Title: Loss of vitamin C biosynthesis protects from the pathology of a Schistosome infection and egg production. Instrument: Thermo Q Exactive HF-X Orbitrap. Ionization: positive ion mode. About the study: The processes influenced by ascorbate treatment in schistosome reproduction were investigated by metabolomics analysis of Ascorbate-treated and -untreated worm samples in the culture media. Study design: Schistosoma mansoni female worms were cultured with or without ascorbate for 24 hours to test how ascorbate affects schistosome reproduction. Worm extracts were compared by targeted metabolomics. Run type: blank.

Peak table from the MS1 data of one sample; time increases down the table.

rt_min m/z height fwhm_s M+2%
5.21 132.092 6.2e4 13 -
5.21 419.275 5.2e4 12 -
5.21 120.102 5.1e4 8 -
5.21 168.113 5.1e4 7 -
5.21 118.076 4.6e4 12 -
5.21 365.206 4.2e4 18 -
5.21 118.078 4.1e4 12 -
5.21 136.087 4.0e4 13 -
5.21 77.818 4.0e4 34 -
5.23 199.001 1.0e6 54 -
5.23 176.065 3.6e5 14 -
5.23 136.940 2.3e5 18 -
5.23 196.003 1.3e5 20 -
5.23 146.018 1.1e5 7 -
5.23 236.073 8.4e4 16 -
5.23 197.092 5.3e4 7 -
5.23 180.983 4.7e4 17 -
5.23 96.922 4.1e4 9 -
5.25 78.956 3.1e5 12 -
5.25 160.901 2.4e5 9 -
5.25 86.111 9.8e4 17 -
5.25 120.065 8.7e4 31 -
5.25 180.978 6.7e4 22 -
5.25 139.123 3.6e4 15 -
5.27 128.953 5.9e5 9 -
5.27 144.927 4.7e5 9 -
5.27 698.253 1.8e5 21 -
5.27 247.003 1.1e5 9 -
5.27 277.100 1.1e5 7 -
5.27 132.106 8.6e4 13 -
5.27 141.983 7.2e4 11 -
5.27 300.472 6.2e4 8 -
5.27 258.068 5.3e4 10 -
5.27 115.094 5.1e4 27 -
5.27 184.062 4.9e4 8 -
5.28 255.118 1.8e5 12 -
5.28 94.929 1.6e5 8 -
5.28 205.998 9.0e4 23 -
5.28 206.027 8.4e4 23 -
5.28 218.943 8.1e4 21 -
5.28 235.080 5.7e4 38 -
5.28 680.478 4.1e4 18 -
5.30 156.042 3.9e5 9 -
5.30 120.966 3.8e5 22 -
5.30 136.021 2.1e5 18 -
5.30 192.039 2.0e5 13 -
5.30 185.091 1.9e5 28 -
5.30 186.995 1.4e5 20 -
5.30 293.077 1.3e5 8 -
5.30 271.096 1.1e5 18 -
5.30 139.017 1.0e5 23 -
5.30 143.081 8.4e4 47 -
5.30 181.014 6.1e4 30 -
5.30 225.071 4.4e4 11 -
5.32 140.068 2.5e5 18 -
5.32 252.170 2.0e5 18 -
5.32 262.981 1.5e5 17 -
5.32 196.925 9.3e4 6 -
5.32 182.190 7.1e4 38 -
5.32 421.172 7.0e4 13 -
5.32 185.059 6.5e4 9 -
5.32 97.991 5.0e4 15 -
5.32 181.097 4.8e4 8 -
5.34 104.107 1.2e6 5 -
5.34 132.105 4.6e5 24 -
5.34 430.241 4.2e5 7 -
5.34 304.299 2.6e5 5 -
5.34 132.130 2.4e5 25 -
5.34 332.330 2.3e5 6 -
5.34 289.069 1.7e5 6 -
5.34 372.100 1.1e5 16 -
5.34 152.047 1.1e5 9 -
5.34 175.107 1.1e5 9 -
5.34 278.955 9.5e4 21 -
5.34 121.064 8.5e4 7 -
5.34 132.090 8.2e4 16 -
5.34 132.114 6.8e4 15 -
5.34 248.090 6.6e4 24 -
5.34 246.074 4.8e4 10 -
5.36 206.077 4.7e5 35 -
5.36 132.130 2.3e5 23 -
5.36 177.142 9.9e4 14 -
5.36 159.112 9.5e4 10 -
5.36 107.060 9.0e4 11 -
5.36 590.424 7.5e4 30 -
5.36 81.988 6.0e4 48 -
5.36 202.994 5.7e4 31 -
5.36 198.123 5.0e4 14 -
5.38 208.990 5.4e5 42 -
5.38 135.002 3.7e5 11 -
5.38 86.111 9.2e4 19 -
5.38 132.092 8.2e4 14 -
5.38 167.081 7.4e4 10 -
5.38 300.179 6.9e4 22 -
5.38 162.008 5.9e4 7 -
5.38 382.043 5.9e4 42 -
5.38 98.975 5.5e4 8 -
5.38 138.066 5.2e4 26 -
5.38 157.975 5.1e4 30 -
5.40 222.054 6.8e5 33 -
